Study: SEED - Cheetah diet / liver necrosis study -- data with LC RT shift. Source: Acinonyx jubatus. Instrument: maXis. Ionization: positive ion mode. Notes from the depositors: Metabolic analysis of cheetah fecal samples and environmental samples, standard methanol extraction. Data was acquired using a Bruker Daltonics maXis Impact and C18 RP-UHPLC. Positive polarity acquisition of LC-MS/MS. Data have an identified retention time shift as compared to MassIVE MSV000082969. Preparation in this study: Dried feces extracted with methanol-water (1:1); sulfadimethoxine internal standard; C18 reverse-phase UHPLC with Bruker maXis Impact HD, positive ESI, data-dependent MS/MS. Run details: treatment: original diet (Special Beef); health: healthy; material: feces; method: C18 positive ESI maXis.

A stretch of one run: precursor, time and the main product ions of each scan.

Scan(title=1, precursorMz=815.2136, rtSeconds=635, data={355.0691: 100, 299.0625: 52, 356.0721: 35, 221.0836: 27, 281.0504: 27, 285.0103: 26, 357.0674: 22, 239.0943: 21, 149.0458: 19, 341.0187: 16})

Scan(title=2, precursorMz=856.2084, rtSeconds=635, data={856.2039: 100, 355.0675: 49, 356.0708: 47, 357.0690: 46, 299.0641: 28, 373.1017: 25, 300.0628: 21, 361.0284: 20, 372.1043: 16, 283.0526: 15})

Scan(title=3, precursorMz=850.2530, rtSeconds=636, data={355.0712: 100, 359.0302: 39, 371.1019: 36, 299.0656: 33, 356.0699: 33, 429.0903: 25, 223.0636: 22, 357.0672: 22, 285.0110: 21, 341.0172: 20})

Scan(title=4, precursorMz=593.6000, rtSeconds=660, data={310.3134: 100, 327.3368: 42, 309.3243: 23, 433.2974: 21, 311.3102: 13, 593.6024: 11, 328.3413: 8, 267.0829: 7, 355.0704: 6, 281.0731: 5})

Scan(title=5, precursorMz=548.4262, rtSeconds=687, data={117.9594: 100, 115.9646: 74, 179.0036: 61, 494.0061: 58, 307.1927: 37, 223.1009: 35})

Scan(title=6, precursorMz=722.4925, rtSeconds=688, data={685.4368: 100, 551.3297: 49, 495.2660: 47, 607.3914: 44, 663.4503: 32, 552.3329: 23, 686.4368: 23, 496.2729: 21, 664.4581: 16, 608.3970: 15})

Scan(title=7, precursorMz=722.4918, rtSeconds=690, data={685.4379: 100, 551.3311: 57, 607.3917: 56, 495.2675: 53, 663.4547: 38, 686.4396: 34, 608.3963: 22, 552.3350: 21, 496.2752: 20, 664.4601: 15})

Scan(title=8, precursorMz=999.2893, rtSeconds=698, data={355.0716: 100, 371.1026: 46, 359.0302: 30, 299.0628: 29, 429.0898: 28, 356.0692: 28, 445.1210: 21, 357.0686: 17, 285.0103: 16, 223.0632: 15})

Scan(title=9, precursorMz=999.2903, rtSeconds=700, data={355.0721: 100, 299.0641: 40, 429.0860: 38, 356.0710: 32, 371.1021: 30, 357.0670: 23, 223.0624: 19, 372.1020: 17, 359.0267: 17, 281.0502: 16})
